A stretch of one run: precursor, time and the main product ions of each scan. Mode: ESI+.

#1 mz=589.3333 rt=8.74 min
170.160,13
184.889,20
216.919,13
308.234,12
329.911,13
348.266,12
385.771,14
429.298,14
454.890,12
461.231,12
569.817,13
587.185,100
587.266,20
587.399,36

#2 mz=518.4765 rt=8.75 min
158.957,63
176.034,89
195.995,62
226.949,97
336.263,72
365.161,65
367.259,65
413.960,65
417.290,63
427.403,63
477.829,59
489.354,59
515.386,100
516.362,77

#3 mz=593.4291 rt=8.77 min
221.103,30
226.952,32
323.145,34
429.384,35
447.226,34
460.219,40
461.218,31
533.254,100
534.252,31
557.361,30
562.870,36
590.394,33
591.177,100
591.338,32

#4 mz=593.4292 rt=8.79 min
313.277,22
373.258,21
445.202,16
460.220,37
461.230,33
479.797,16
492.250,16
505.223,43
525.279,16
533.257,100
534.256,68
542.513,16
587.526,16
591.351,24

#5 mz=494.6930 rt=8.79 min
161.025,59
229.070,58
230.047,73
234.100,69
242.286,58
270.311,54
288.917,100
301.104,58
313.778,59
350.088,56
362.917,59
423.229,74
433.156,56
474.252,53

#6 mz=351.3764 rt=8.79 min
137.134,28
167.145,28
185.150,25
199.001,22
227.204,23
259.909,25
261.190,24
286.157,25
293.289,41
299.091,32
318.082,25
332.801,23
334.278,30
349.184,100

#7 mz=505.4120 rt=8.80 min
145.910,49
169.067,39
246.192,46
276.036,47
345.868,53
373.269,100
374.266,40
379.903,41
469.304,48
470.330,56
471.286,41
490.922,46
503.326,41
503.809,46

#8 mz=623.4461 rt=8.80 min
142.942,34
283.263,32
455.403,35
459.225,43
486.209,36
492.258,39
521.250,69
531.239,77
536.233,55
546.274,33
549.250,79
550.250,39
559.233,100
560.234,33

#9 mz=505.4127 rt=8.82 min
133.089,15
174.097,19
180.139,17
270.314,16
273.095,15
321.205,21
324.111,18
325.247,16
343.197,17
373.269,100
469.305,17
503.222,23
503.304,18
503.817,16

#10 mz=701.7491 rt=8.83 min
158.100,6
322.894,6
373.267,100
374.273,20
391.285,6
410.232,7
430.914,9
471.923,7
496.316,7
544.717,6
698.394,6
698.468,8
699.386,6
699.989,6

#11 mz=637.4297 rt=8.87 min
430.915,7
491.244,31
492.246,15
501.230,15
506.263,5
519.236,6
533.251,6
535.233,19
550.256,100
551.260,32
552.265,7
553.264,12
563.231,15
564.234,13

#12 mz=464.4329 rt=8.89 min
131.090,21
145.070,21
177.004,20
179.181,35
222.143,22
242.283,21
267.165,23
299.986,20
382.310,100
383.311,76
404.289,24
412.289,19
424.153,25
462.342,32

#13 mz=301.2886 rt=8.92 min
104.089,13
125.096,14
131.106,17
138.133,13
173.140,14
177.063,18
240.240,27
251.241,12
252.299,16
257.246,31
258.251,100
259.253,15
260.278,12
276.258,12

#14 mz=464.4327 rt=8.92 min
127.100,78
149.025,67
162.098,70
191.178,81
193.120,77
228.234,64
331.253,78
382.314,97
385.243,67
390.246,100
447.392,72
461.265,81
461.322,88
462.364,91

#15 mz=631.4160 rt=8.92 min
269.200,26
295.192,100
296.190,25
331.216,63
354.780,25
499.148,50
511.247,33
537.222,73
538.224,59
551.431,72
552.436,39
555.234,45
587.258,41
615.248,29

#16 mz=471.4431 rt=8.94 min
151.150,37
189.967,32
199.102,40
233.160,29
274.133,37
275.122,37
275.148,31
289.097,33
302.227,34
328.165,29
402.072,34
416.702,30
435.342,100
469.306,98

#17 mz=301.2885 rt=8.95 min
123.117,26
126.100,29
184.892,41
185.095,28
239.244,24
240.237,60
251.109,50
257.243,90
258.251,100
259.260,44
260.837,35
270.976,35
273.142,25
276.265,44

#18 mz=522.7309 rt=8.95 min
124.994,64
209.154,57
257.017,54
268.072,54
270.282,79
337.220,60
391.675,51
421.199,51
435.215,75
439.199,70
450.241,100
491.880,59
520.320,52
520.587,54

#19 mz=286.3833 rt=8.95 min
147.078,36
151.109,36
156.005,31
171.114,45
174.901,35
220.932,30
250.998,35
253.096,32
268.157,47
268.297,32
284.291,100

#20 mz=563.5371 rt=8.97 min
207.099,20
209.118,18
221.189,23
226.952,18
237.183,26
288.924,25
393.297,25
403.318,18
404.333,19
405.296,100
406.299,20
419.312,25
445.329,31
529.389,22

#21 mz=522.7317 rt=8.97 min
121.103,58
161.121,61
184.095,61
219.175,65
232.128,60
261.184,58
270.278,68
270.312,96
271.166,60
273.191,61
369.891,61
395.266,66
433.161,100
472.270,58

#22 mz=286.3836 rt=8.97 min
108.013,21
122.066,26
129.093,16
144.103,21
184.889,19
205.099,25
244.964,19
245.135,19
259.024,19
268.301,26
284.294,100

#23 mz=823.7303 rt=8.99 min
226.950,53
301.093,36
360.091,38
373.112,54
373.158,43
569.332,38
639.410,45
681.413,38
719.477,38
721.447,58
777.470,45
821.410,43
821.503,100
822.180,36

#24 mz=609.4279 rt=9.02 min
219.064,30
227.105,27
377.182,26
435.214,41
436.218,40
450.233,42
477.230,45
478.236,66
531.231,26
535.262,26
550.255,100
551.260,65
559.230,30
560.282,26

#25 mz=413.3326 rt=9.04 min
97.103,52
101.002,50
102.967,54
213.007,84
270.789,52
301.211,100
315.218,53
349.170,50
371.165,65
371.189,50
384.755,67
391.120,65
410.438,71
411.233,78

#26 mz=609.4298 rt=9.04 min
99.042,36
272.186,34
336.931,32
340.193,32
477.233,51
478.229,47
485.230,56
504.238,79
549.367,37
550.256,92
551.264,100
552.261,51
559.260,32
606.521,36

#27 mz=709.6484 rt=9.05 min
158.962,68
161.056,82
232.896,100
294.935,70
372.156,75
425.254,85
444.263,88
448.193,88
474.807,90
575.268,68
623.480,72
655.428,72
705.819,88
706.659,68

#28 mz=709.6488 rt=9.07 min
211.057,52
226.951,89
286.141,54
299.914,52
313.273,72
453.249,75
471.237,56
588.289,63
604.347,58
668.426,53
706.330,53
707.377,68
707.430,86
707.490,100

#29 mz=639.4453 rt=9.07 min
420.227,16
424.906,13
465.234,39
466.234,29
480.249,35
481.250,20
491.235,15
521.249,13
535.255,15
547.231,14
550.260,16
565.244,100
566.249,41
567.247,21

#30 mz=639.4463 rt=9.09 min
465.234,18
466.228,15
480.248,14
493.249,8
503.243,11
504.241,9
521.254,10
548.238,9
551.254,10
565.243,100
566.248,31
607.250,10
636.251,9
637.266,14

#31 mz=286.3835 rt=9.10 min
71.920,5
94.978,5
102.103,5
130.119,4
144.096,4
168.147,3
176.111,4
179.142,4
179.958,4
220.932,9
251.030,4
268.294,3
276.010,3
284.294,100

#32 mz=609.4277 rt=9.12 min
435.217,14
450.245,7
462.206,8
463.211,22
477.228,22
478.233,10
521.215,7
522.225,7
533.253,7
535.233,10
536.243,10
550.257,100
551.260,43
552.264,11

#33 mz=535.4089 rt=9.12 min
161.111,20
183.076,27
195.138,27
235.139,22
313.306,20
434.248,48
435.241,42
447.214,28
463.280,28
464.244,19
506.248,36
507.275,56
533.264,23
533.447,100

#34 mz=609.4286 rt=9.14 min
435.218,11
449.234,5
450.240,5
463.213,18
464.212,8
477.226,22
478.232,16
521.219,11
533.253,6
535.233,9
536.240,6
550.256,100
551.259,35
552.261,7

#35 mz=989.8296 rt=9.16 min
271.107,16
309.090,12
437.178,9
469.303,44
470.303,20
471.305,13
505.283,100
506.286,47
507.279,87
508.280,42
509.277,24
721.210,9
761.053,10
899.860,9

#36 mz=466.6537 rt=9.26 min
121.065,71
147.832,56
197.198,53
237.890,55
242.280,75
244.961,53
265.962,56
380.769,65
440.530,66
442.181,56
456.266,52
463.373,100
464.312,73
464.381,89

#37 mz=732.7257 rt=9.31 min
149.052,18
231.223,16
272.260,25
276.230,22
312.255,18
494.558,23
513.452,17
584.494,17
585.478,18
697.532,20
714.523,100
715.419,23
715.520,28
729.437,24

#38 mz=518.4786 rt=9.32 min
131.093,36
151.072,30
162.057,41
222.066,35
270.311,100
276.086,28
291.833,28
365.127,27
378.234,35
382.865,39
383.203,27
452.292,33
501.336,36
516.355,33

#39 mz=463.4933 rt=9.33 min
140.071,79
167.165,75
168.062,90
177.100,88
206.114,73
209.105,79
237.231,100
248.091,77
276.113,77
336.354,98
419.138,92
433.239,79
443.353,75
461.355,83

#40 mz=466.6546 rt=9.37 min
65.923,68
123.092,67
141.933,64
159.059,62
183.135,100
235.038,65
247.173,64
249.079,71
385.220,64
444.195,79
451.340,62
464.280,62
464.374,62
464.499,73

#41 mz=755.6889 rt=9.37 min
158.962,32
315.111,40
373.107,50
413.223,37
469.277,96
541.300,100
597.364,46
611.373,35
624.481,30
669.411,28
711.380,58
737.478,28
752.484,50
753.495,31

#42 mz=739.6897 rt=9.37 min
129.981,56
233.190,60
386.240,67
420.842,56
474.430,62
502.443,83
511.293,60
629.316,71
635.541,62
649.520,86
704.479,99
704.538,60
737.503,100
738.000,62

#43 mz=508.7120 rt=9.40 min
119.081,80
158.062,68
186.125,98
209.131,79
210.223,75
239.119,68
251.948,86
256.297,73
282.287,75
293.208,68
310.190,95
318.792,73
392.349,91
407.312,100

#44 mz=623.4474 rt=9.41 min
226.947,24
476.221,25
503.245,39
504.247,22
531.242,31
535.267,41
536.277,27
545.253,100
546.254,33
573.247,42
574.253,49
577.282,35
579.281,24
605.275,43

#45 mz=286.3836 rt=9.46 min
185.133,30
211.242,29
220.933,39
247.023,39
256.264,36
265.141,46
268.156,37
268.293,48
269.180,29
284.242,31
284.294,100

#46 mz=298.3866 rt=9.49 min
140.937,3
231.035,4
256.263,100
257.265,17
258.272,3

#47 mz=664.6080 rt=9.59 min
151.077,34
210.122,43
226.952,58
381.302,32
392.207,35
393.197,34
502.765,35
507.402,53
551.335,35
554.275,33
601.289,33
661.466,100
661.960,59
662.474,87

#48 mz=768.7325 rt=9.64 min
226.950,96
430.913,32
620.482,45
621.480,35
638.495,31
639.498,33
679.519,100
680.528,60
695.507,32
733.499,79
734.498,36
751.500,67
765.517,78
766.513,51

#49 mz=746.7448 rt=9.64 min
149.052,57
198.039,29
215.067,27
224.236,27
276.232,42
294.243,50
312.250,80
313.257,29
709.379,100
710.385,28
710.528,27
711.521,30
728.540,36
729.554,43

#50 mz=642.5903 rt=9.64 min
166.050,30
284.279,26
289.990,28
334.196,27
340.350,27
341.386,30
408.219,27
639.280,41
639.397,60
639.940,28
640.278,57
640.451,100
640.826,30
640.944,32

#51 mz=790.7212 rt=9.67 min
162.013,78
168.075,33
184.072,68
191.038,39
239.239,35
285.253,47
313.267,34
372.253,65
413.236,34
466.549,35
471.280,57
653.137,33
717.502,100
718.505,94

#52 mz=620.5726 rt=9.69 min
243.167,48
333.067,62
363.223,50
371.208,36
521.212,52
531.768,38
545.254,52
577.288,69
579.297,59
583.534,38
605.261,38
605.286,69
605.599,43
617.426,100

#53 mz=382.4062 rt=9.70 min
126.133,66
155.077,69
159.077,81
217.024,56
223.134,61
226.955,64
231.159,56
263.194,94
284.212,86
315.242,80
331.202,69
343.127,59
367.312,69
382.407,100

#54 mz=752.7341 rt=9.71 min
364.246,18
488.436,26
604.486,39
661.519,23
663.524,78
664.535,23
709.380,100
709.544,18
710.384,42
711.379,71
712.382,23
713.389,20
717.506,27
735.509,35

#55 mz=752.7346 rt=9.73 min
604.491,27
605.485,10
622.502,13
663.527,26
664.531,15
691.518,14
709.381,100
710.385,47
711.380,65
712.381,30
713.398,18
717.506,19
735.507,11
749.491,11

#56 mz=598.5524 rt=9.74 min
236.135,55
333.191,58
338.858,52
347.197,54
430.923,74
461.748,65
533.013,64
562.865,58
595.268,58
595.407,78
595.929,87
596.388,52
596.414,100
596.477,53

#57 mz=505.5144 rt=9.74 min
227.156,69
237.185,68
251.162,74
354.896,88
363.252,72
374.840,68
403.281,71
405.321,62
440.153,63
459.233,65
486.374,63
487.372,100
503.465,85
503.817,90

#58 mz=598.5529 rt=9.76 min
222.140,29
226.950,30
238.903,26
285.239,33
380.788,29
403.293,29
430.930,34
498.898,30
575.430,24
587.405,29
588.429,27
595.920,78
596.418,100
596.918,38

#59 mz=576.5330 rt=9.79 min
287.684,31
444.866,33
493.385,28
500.299,28
520.350,35
565.383,32
565.888,44
573.350,47
573.400,67
573.903,100
574.348,28
574.403,47
574.857,30
574.902,50

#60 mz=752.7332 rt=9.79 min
191.026,8
206.151,8
301.214,8
350.318,8
393.274,8
488.427,8
604.498,8
679.511,12
709.378,100
710.379,48
711.377,48
711.723,8
712.373,19
735.501,9

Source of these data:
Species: Cyanobacteria
MS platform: maXis
Preparation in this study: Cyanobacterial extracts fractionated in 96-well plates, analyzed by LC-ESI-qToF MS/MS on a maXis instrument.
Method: LC-ESI-qToF MS/MS, maXis
Dataset: Cyanobacteria
Accession: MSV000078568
